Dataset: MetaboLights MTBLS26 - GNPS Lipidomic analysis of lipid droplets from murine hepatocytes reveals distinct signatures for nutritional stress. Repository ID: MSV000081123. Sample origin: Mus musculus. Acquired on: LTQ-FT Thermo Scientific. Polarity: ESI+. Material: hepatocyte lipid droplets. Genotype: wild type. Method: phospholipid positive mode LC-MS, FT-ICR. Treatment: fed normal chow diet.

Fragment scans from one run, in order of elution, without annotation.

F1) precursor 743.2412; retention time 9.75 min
Ion m/z       norm. int.
---------------------------
207.9444      100.0
282.7623      5.5
353.1362      9.7
467.4056      5.2
468.3142      21.1
469.2682      22.3
473.4387      9.9
488.4911      4.7
528.7210      7.7
535.3926      45.7
536.4191      4.6
568.0469      5.3
578.4111      3.9
601.3735      7.2
606.1279      5.4
608.7738      5.9
644.4209      8.9
655.1755      36.8
656.0549      15.9
674.9148      12.2
696.7640      5.4
699.5879      6.7
725.1450      4.3
725.7719      3.4

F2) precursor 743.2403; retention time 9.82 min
Ion m/z       norm. int.
---------------------------
207.9030      100.0
468.2866      9.7
469.5399      21.3
535.4459      19.2
536.4410      5.6
557.4543      7.8
606.6058      10.6
644.5569      7.6
655.3509      41.6
675.1365      20.4
687.3102      3.3

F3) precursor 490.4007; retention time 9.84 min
Ion m/z       norm. int.
---------------------------
327.2083      27.1
328.1985      66.3
329.1718      100.0

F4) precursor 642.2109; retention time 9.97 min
Ion m/z       norm. int.
---------------------------
223.0973      5.5
327.2197      3.1
341.2104      80.8
342.2036      76.1
355.0670      62.8
357.2177      4.0
367.3607      18.8
368.2797      24.4
369.2354      38.1
371.0937      46.1
429.0424      3.8
444.9468      24.9
452.4213      4.5
453.4415      12.3
466.4052      3.3
467.3436      15.4
481.3222      4.4
497.3164      4.9
573.7158      5.7
579.4139      3.9
592.7714      100.0
606.5618      9.0
607.1941      10.5
609.3384      7.1
611.5637      13.4
612.4962      4.5
623.4906      20.7
624.2719      31.8

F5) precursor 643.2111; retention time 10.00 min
Ion m/z       norm. int.
---------------------------
223.1375      6.5
289.1812      6.3
327.1900      6.1
341.3407      17.8
342.3346      30.5
343.3069      7.3
355.1513      13.1
355.9717      32.3
368.3636      14.0
369.1776      100.0
370.9427      7.6
371.9607      25.1
387.2784      29.3
393.3217      5.4
431.4390      7.1
438.7943      20.0
445.2401      52.1
447.2981      9.2
453.3803      23.5
454.3384      14.6
467.4333      17.6
475.4355      29.8
481.4824      14.4
487.4632      8.5
507.0237      16.3
558.3682      5.3
569.3879      15.8
574.7986      21.7
575.3110      7.4
593.5507      64.2
597.3607      7.4
601.4065      8.2
608.0116      15.5
612.6293      13.1
624.3126      10.6
625.3303      34.9

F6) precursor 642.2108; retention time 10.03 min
Ion m/z       norm. int.
---------------------------
223.1003      13.8
281.2200      4.3
302.2319      5.2
341.1509      63.5
342.3191      74.0
355.1310      77.8
367.2312      24.7
368.3161      40.0
369.1295      59.0
370.9080      63.5
398.2289      4.4
431.4059      4.0
444.9600      27.5
453.4591      8.0
467.4285      18.1
479.1358      5.0
480.2702      4.9
543.5060      3.4
560.8616      5.0
573.8614      10.7
577.2281      3.5
578.1408      5.9
579.5043      5.7
584.1451      4.5
592.1749      17.7
592.8281      100.0
595.6232      22.9
606.6147      13.7
607.1237      20.1
611.4101      15.8
612.5026      7.9
623.3483      26.1
624.0086      5.3
624.6328      26.6

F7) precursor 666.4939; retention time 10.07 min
Ion m/z       norm. int.
---------------------------
239.2083      38.2
289.1288      3.6
307.1408      4.0
325.2472      9.8
329.0391      8.7
333.2610      7.1
347.3174      13.1
348.8086      14.6
363.4184      50.6
367.3228      100.0
369.2242      16.9
381.2242      9.3
393.2705      27.3
395.4077      9.0
404.8679      3.3
491.2333      5.9
554.3148      5.9
575.2449      14.4
595.3120      3.1
598.6931      3.8
603.2665      36.1
619.5966      3.5
621.0007      60.2
630.5038      3.3
631.7018      15.7
639.7709      3.5
648.0432      5.3
648.7941      19.1
649.3524      23.5

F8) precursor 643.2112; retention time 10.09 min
Ion m/z       norm. int.
---------------------------
263.2166      14.5
281.0462      3.5
303.2622      4.3
341.3977      8.9
342.3719      9.2
343.2780      11.3
355.1657      23.0
356.1276      23.8
368.3673      6.2
369.1743      100.0
370.1455      9.0
371.1615      10.8
385.1917      4.1
387.2093      5.6
396.8187      3.5
417.2801      3.6
419.2856      5.1
435.0753      4.0
445.2780      26.9
446.0743      13.8
447.3132      8.8
453.4901      24.4
467.3321      14.2
475.3673      10.7
487.4483      7.8
503.3661      4.8
505.3824      5.1
506.7600      9.8
569.5100      29.0
574.7147      5.9
583.1913      4.8
593.1266      17.4
593.7324      37.3
607.5827      9.5
624.4169      5.1
625.2413      33.6

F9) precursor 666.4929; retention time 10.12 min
Ion m/z       norm. int.
---------------------------
161.1129      4.4
181.0826      6.1
213.1372      5.9
221.2218      4.4
223.0570      4.0
224.9152      6.4
233.1829      4.5
239.0281      30.7
243.1375      3.5
255.3007      7.7
261.0474      10.0
299.2735      6.6
329.2247      3.8
347.0421      4.0
348.8832      16.4
363.3101      23.9
367.2399      100.0
369.3713      26.0
377.3698      5.9
381.2357      10.3
393.3679      30.5
468.5060      3.7
491.2692      5.8
547.3143      4.3
571.0481      4.1
575.0864      5.3
585.2282      11.5
597.5958      22.7
602.9910      28.5
603.5185      8.0
620.6008      17.0
621.1891      45.5
631.2635      8.6
648.3676      10.9
649.0967      47.1
649.7626      4.2

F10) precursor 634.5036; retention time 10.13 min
Ion m/z       norm. int.
---------------------------
148.9072      6.8
157.2044      10.2
162.0822      6.1
163.1479      3.7
165.0778      6.9
167.1655      12.4
175.1327      39.9
177.0798      3.9
197.1625      38.3
211.2697      8.5
213.0901      5.7
219.0421      3.4
221.1877      5.1
222.2391      7.2
227.1438      3.2
231.1357      5.1
237.1234      25.0
245.9524      5.1
255.1978      100.0
273.1156      28.4
290.8733      3.1
315.0833      94.3
333.1962      14.4
335.3218      4.2
351.4141      3.7
352.4125      3.4
549.3198      3.7
566.6173      8.3
571.1676      35.1
588.7913      27.8
589.4125      81.2
616.4015      3.8
617.3680      22.2

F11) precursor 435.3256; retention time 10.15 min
Ion m/z       norm. int.
---------------------------
159.1927      13.0
161.0860      7.1
163.1495      8.5
173.1088      15.6
187.1249      25.5
189.2065      6.2
201.1203      41.2
203.0951      5.4
219.1538      42.5
225.1212      8.8
229.1144      33.0
231.1393      4.6
233.1229      34.0
247.1582      20.8
253.0833      5.1
265.1699      7.9
267.0879      40.4
275.2245      4.5
281.1975      5.0
295.2637      5.2
305.1373      37.7
309.1460      13.3
312.2224      5.3
321.2243      4.9
323.1362      73.5
337.3445      4.8
351.2751      15.8
361.2072      18.3
365.2310      20.3
366.7948      10.7
378.2309      6.6
379.2112      100.0
380.3117      6.4
393.2014      59.5
407.2928      97.9
417.2751      5.2

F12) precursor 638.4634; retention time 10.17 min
Ion m/z       norm. int.
---------------------------
239.0104      10.3
263.2479      19.5
325.2341      7.6
339.2928      47.9
341.1848      95.0
353.2918      12.4
355.2891      4.8
363.2513      17.6
365.3541      100.0
367.4411      24.8
423.4037      5.9
452.1364      4.9
453.5292      11.8
458.2207      5.8
463.2980      16.1
477.4801      31.7
511.8638      7.5
538.9451      6.5
569.9109      7.9
574.9102      10.1
575.4877      24.6
592.4112      6.5
601.9463      5.8
603.0438      5.9
603.5851      13.2
612.5850      6.0
618.8680      4.5
621.1179      93.7

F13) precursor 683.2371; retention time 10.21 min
Ion m/z       norm. int.
---------------------------
284.2266      3.3
362.2297      4.6
383.1576      100.0
384.1393      3.3
409.3177      41.4
411.4953      3.9
437.4969      5.1
493.4232      47.8
494.5902      9.8
521.0415      5.0
546.9330      10.2
549.6254      8.9
556.8636      3.2
577.0450      3.2
577.5880      6.8
614.6774      14.2
647.7241      5.2
651.3119      3.8
665.6314      13.1

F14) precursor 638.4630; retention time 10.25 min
Ion m/z       norm. int.
---------------------------
165.1787      9.3
191.0008      6.1
239.0424      5.2
244.2387      4.9
245.1942      18.5
263.1168      11.4
271.2341      5.3
327.2219      5.1
339.1970      25.0
341.3226      100.0
355.4085      7.1
363.1940      12.8
365.2945      57.9
367.2964      25.1
453.4144      4.8
467.6843      5.1
471.3175      4.5
477.2039      12.7
539.1354      5.5
557.4108      5.4
569.5957      4.9
575.2699      16.0
575.7739      4.3
580.4133      6.5
593.4102      8.0
595.5483      8.8
603.4174      43.6
620.6631      26.6
621.2122      68.6
621.7273      4.8

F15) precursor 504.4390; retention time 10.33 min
Ion m/z       norm. int.
---------------------------
266.2232      3.7
281.1159      38.3
282.0703      51.1
291.2318      4.4
313.2279      3.6
328.0681      13.2
329.2357      10.0
342.1541      19.8
343.2584      31.1
350.7732      5.5
368.0068      5.1
395.4581      5.5
414.9108      4.7
416.0543      21.8
418.7780      5.7
435.8422      21.0
436.8466      19.5
469.3832      12.5
486.4088      100.0
487.0909      3.1

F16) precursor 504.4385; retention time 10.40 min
Ion m/z       norm. int.
---------------------------
148.8664      5.1
214.9566      4.3
221.1688      10.2
274.9543      4.2
280.9650      46.9
281.9807      84.5
299.1818      9.4
329.3149      19.4
341.3547      14.3
342.2249      30.7
343.2186      32.9
367.7141      6.2
369.0699      8.7
415.9735      19.2
418.8216      6.8
427.3176      4.6
435.8101      36.3
436.8150      23.1
456.3188      4.3
459.1888      6.7
461.3126      4.0
475.4919      5.6
486.4522      100.0

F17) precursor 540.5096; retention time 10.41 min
Ion m/z       norm. int.
---------------------------
185.1413      3.6
266.2313      3.9
267.1903      7.1
281.0428      4.4
283.2263      34.0
284.2865      45.7
285.2296      8.9
367.1304      6.5
382.4132      3.4
401.7330      7.4
403.8605      6.0
404.7601      16.8
458.2293      5.5
471.9616      20.2
472.8309      51.9
495.4106      3.9
505.2950      19.2
506.9802      15.3
522.6061      100.0
523.3067      35.6
531.3249      3.8

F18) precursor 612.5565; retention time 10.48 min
Ion m/z       norm. int.
---------------------------
221.2074      5.0
255.2840      13.4
267.1057      4.4
269.0830      5.1
281.1412      13.3
282.7231      6.7
283.2773      8.6
285.8578      3.1
313.3655      29.5
339.2400      14.5
341.2171      12.8
355.0176      52.8
356.0726      52.0
357.0410      100.0
372.1797      7.1
373.0989      4.0
404.3358      5.4
418.7224      4.0
432.4984      7.5
451.4996      16.1
465.5597      4.5
505.4402      3.9
577.4033      22.5
580.3643      33.7
594.4615      16.5
595.3268      40.8

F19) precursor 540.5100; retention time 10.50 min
Ion m/z       norm. int.
---------------------------
187.2191      4.4
209.1376      4.1
265.2269      8.9
267.0862      5.3
269.3141      4.2
281.9815      9.6
283.1691      48.0
284.1448      60.0
285.2389      9.3
298.1436      3.8
301.0802      13.7
368.8636      3.7
381.3683      5.7
404.9260      26.7
407.4125      3.4
464.2361      5.3
466.4120      3.4
471.9562      24.2
472.6816      34.9
481.5902      4.8
482.1566      20.9
482.8121      8.7
495.7272      8.0
505.4193      43.0
506.9616      10.8
522.6564      100.0
523.3469      50.5

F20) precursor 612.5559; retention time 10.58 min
Ion m/z       norm. int.
---------------------------
255.2757      6.7
267.0790      5.4
280.9714      10.7
283.2512      20.4
285.1754      4.0
313.2360      22.0
339.1869      33.3
341.2848      20.4
354.9822      88.9
356.0662      53.5
357.1146      100.0
367.3253      5.4
372.9218      3.7
417.0772      5.2
423.4485      5.5
437.4796      8.7
451.4374      6.9
477.0254      8.7
479.5521      3.7
493.3522      3.5
544.6081      6.5
577.5591      22.2
580.4202      20.3
594.5029      35.0
595.4522      16.0

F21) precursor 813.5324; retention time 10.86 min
Ion m/z       norm. int.
---------------------------
269.2251      4.3
362.1415      3.4
449.0097      6.1
461.4428      6.0
498.5093      3.9
568.4431      7.6
599.6304      7.6
671.5443      5.4
672.4982      100.0
676.7404      13.3
744.6510      13.6
745.2864      7.0
745.8259      5.1

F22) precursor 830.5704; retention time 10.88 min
Ion m/z       norm. int.
---------------------------
208.0000      3.2
222.0000      3.6
269.0476      6.9
377.4546      3.8
407.1818      4.3
477.2588      15.2
487.3230      9.0
502.2198      26.4
503.3636      3.1
519.0909      3.1
520.1385      8.7
550.3302      27.3
594.2728      3.5
605.4286      29.1
613.5902      8.4
633.5129      8.4
644.3141      8.0
645.3386      100.0
647.1818      3.4
674.3153      10.8
685.1580      15.1
685.6883      18.4
703.5863      6.6
743.4928      15.5
755.1818      3.6
756.6816      10.9
761.2728      4.2
761.9552      16.0
762.7701      10.8
770.6404      49.0
771.3519      11.7
784.5978      7.7
787.5455      3.0
812.5016      6.4
813.3264      8.0

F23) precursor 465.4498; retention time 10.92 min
Ion m/z       norm. int.
---------------------------
200.1913      3.6
264.2523      68.3
265.2513      100.0
282.2572      4.6
283.2315      6.2
435.2734      9.4
447.3090      46.3

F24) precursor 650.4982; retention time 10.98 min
Ion m/z       norm. int.
---------------------------
161.1884      10.1
163.1847      8.5
175.1358      5.5
181.1773      18.8
187.2315      6.3
192.9589      5.3
219.1420      39.1
231.2212      5.4
237.1107      24.8
251.2227      5.7
252.7636      6.4
255.1316      5.7
275.2277      6.2
277.2245      5.6
289.3179      4.7
331.1718      28.3
347.4092      5.0
348.6541      14.0
349.1706      14.4
355.2275      8.1
387.3636      3.8
392.0920      13.0
423.2212      5.9
452.3103      16.4
463.6809      7.1
471.4049      5.7
489.5552      10.9
500.0909      3.5
573.4551      22.4
581.8270      8.7
582.6777      14.2
587.3761      100.0
604.9036      15.7
605.4617      19.8
632.3550      35.3
633.4329      14.5

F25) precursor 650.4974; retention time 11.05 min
Ion m/z       norm. int.
---------------------------
163.0441      60.3
165.1384      42.6
179.1355      13.6
181.1875      42.6
217.0471      9.6
219.2280      43.9
223.0662      20.5
231.0446      11.4
237.1025      81.2
257.0419      11.5
260.8647      11.5
271.3076      50.8
273.1380      12.4
289.1378      14.5
299.0909      7.7
313.1202      50.4
331.1949      87.2
349.1179      63.2
355.1329      10.9
363.1745      17.6
365.4069      30.7
391.4187      11.4
409.3162      14.9
449.2374      12.7
452.5002      27.6
489.3485      31.2
509.5008      23.1
573.3356      85.4
581.4534      23.6
582.8462      28.3
587.2036      100.0
597.7139      30.2
605.2668      79.3
620.3636      6.1
632.6736      12.5
633.5086      82.4

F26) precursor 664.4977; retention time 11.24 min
Ion m/z       norm. int.
---------------------------
201.1818      3.6
263.1407      6.5
292.1818      3.6
307.3603      10.5
309.0390      6.1
319.2326      9.0
330.9620      9.7
362.2298      7.0
363.4037      7.1
365.4090      23.4
367.3998      100.0
405.4546      4.3
408.1818      3.2
409.3230      6.8
489.2287      10.6
521.4164      7.6
527.2262      10.9
534.9596      6.1
537.8179      18.4
563.5042      8.2
573.5451      19.6
601.4617      10.5
605.3463      19.4
608.1006      12.6
611.3199      8.2
618.2252      7.8
618.9091      3.6
619.4113      11.2
629.6834      7.8
646.1736      14.5
647.4944      54.8

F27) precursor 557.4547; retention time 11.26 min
Ion m/z       norm. int.
---------------------------
137.1015      9.2
191.2120      13.1
205.2094      4.9
283.1482      47.9
301.1256      21.1
539.3556      100.0

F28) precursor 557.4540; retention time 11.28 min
Ion m/z       norm. int.
---------------------------
191.1953      8.2
205.2374      4.2
213.2037      3.1
227.2395      4.6
283.1330      52.1
301.2594      20.4
539.3212      100.0

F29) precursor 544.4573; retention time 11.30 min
Ion m/z       norm. int.
---------------------------
264.2957      100.0
271.2684      53.1
284.0909      6.0
341.2357      15.9
355.3776      24.8
369.2689      17.5
383.3564      57.0
385.0909      5.2
394.4013      11.0
404.2143      14.0
446.3206      15.7
459.5455      4.9
467.3112      16.2
475.6537      39.2
476.7018      59.5
497.7273      6.4
499.8182      7.5
509.5228      74.6
526.0148      51.7
526.5737      53.2
527.1818      5.1

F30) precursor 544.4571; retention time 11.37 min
Ion m/z       norm. int.
---------------------------
226.0563      13.4
227.2727      5.4
253.2343      13.0
264.2687      100.0
271.1431      65.7
327.1370      20.7
331.0000      5.9
355.1749      77.1
369.1768      22.7
370.0909      6.0
373.4546      5.2
383.1582      50.5
393.8655      16.3
397.0562      13.9
408.9498      12.3
414.2356      12.5
439.3558      25.7
453.4546      5.5
475.8855      42.2
480.4117      10.2
481.1773      28.9
488.2982      24.9
498.0475      13.2
501.7708      12.4
509.2960      44.5
515.3636      7.5
526.3503      38.7

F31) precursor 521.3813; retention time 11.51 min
Ion m/z       norm. int.
---------------------------
327.1897      15.1
349.1662      44.6
355.2194      35.1
377.1838      100.0

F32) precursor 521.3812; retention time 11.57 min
Ion m/z       norm. int.
---------------------------
327.2045      12.7
349.1514      41.0
355.2323      31.1
377.1589      100.0

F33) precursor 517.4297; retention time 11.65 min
Ion m/z       norm. int.
---------------------------
327.1948      25.1
328.1930      41.4
355.2318      41.7
356.2021      100.0

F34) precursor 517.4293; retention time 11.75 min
Ion m/z       norm. int.
---------------------------
327.1950      23.6
328.1864      40.8
355.2231      37.8
356.2258      100.0

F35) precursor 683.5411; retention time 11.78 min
Ion m/z       norm. int.
---------------------------
161.0911      3.3
201.0867      4.0
265.3014      6.8
267.1898      10.4
285.2053      13.8
362.3638      5.0
364.2340      78.0
366.3304      3.8
381.2773      3.1
383.3693      3.0
409.3994      3.5
410.3019      4.8
648.4103      78.9
665.7046      6.7
666.5594      100.0

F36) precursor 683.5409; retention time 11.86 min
Ion m/z       norm. int.
---------------------------
189.1335      3.4
201.1941      5.6
267.2285      10.1
269.1896      4.4
283.2574      5.6
285.2794      9.5
364.2169      71.8
366.3639      3.4
383.2488      6.0
569.4545      3.0
648.3633      79.3
666.3997      100.0

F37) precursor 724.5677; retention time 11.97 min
Ion m/z       norm. int.
---------------------------
425.3259      57.2
451.2632      100.0
453.4144      25.7
479.4221      14.6
502.4917      4.4
549.4961      19.6
563.5967      3.5
575.8187      5.2
576.4180      4.3
577.4357      26.7
588.4098      4.5
589.0491      4.0
601.1265      3.3
633.6014      3.6
679.2672      4.8
695.9600      3.4
705.6906      3.3
707.2177      27.4

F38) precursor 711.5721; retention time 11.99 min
Ion m/z       norm. int.
---------------------------
173.0000      3.4
181.1818      3.3
184.1301      7.8
204.0909      3.6
241.0909      3.6
267.1205      31.6
284.3125      5.9
285.3184      27.3
299.3181      6.5
364.3271      54.4
366.1843      8.2
380.2204      7.4
411.4016      30.5
412.4810      43.0
437.1669      78.9
437.7273      5.8
438.3269      46.8
439.5052      12.9
440.4657      23.1
465.4579      11.2
467.3149      9.1
468.2288      8.7
470.1818      4.4
549.2701      9.6
550.0133      7.5
551.6599      25.0
567.2227      8.2
574.9084      5.4
578.4657      52.2
648.4753      100.0
651.6364      3.5
652.4084      11.2
666.5648      49.9

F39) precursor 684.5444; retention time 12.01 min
Ion m/z       norm. int.
---------------------------
197.2258      3.1
199.1618      3.9
266.3123      3.2
267.1462      14.2
268.2747      8.0
285.2942      4.1
286.3258      4.4
340.9260      20.4
355.0406      18.2
364.2059      28.7
365.3020      37.8
366.3619      3.2
383.1398      3.1
411.3827      5.1
428.9503      68.9
649.4299      76.4
666.5267      15.5
667.4220      100.0

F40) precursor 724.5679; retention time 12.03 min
Ion m/z       norm. int.
---------------------------
317.0499      4.2
425.1926      50.5
449.1374      3.1
451.3528      100.0
453.3520      51.7
465.1320      4.6
479.4054      4.6
549.4592      7.8
563.4133      8.5
577.5094      53.6
578.6884      3.2
587.6367      5.1
604.5941      6.2
623.4946      3.4
643.5005      7.9
656.6837      4.1
660.7720      4.9
665.7769      3.1
677.5909      3.6
679.3588      7.0
692.5972      4.1
707.6850      17.2
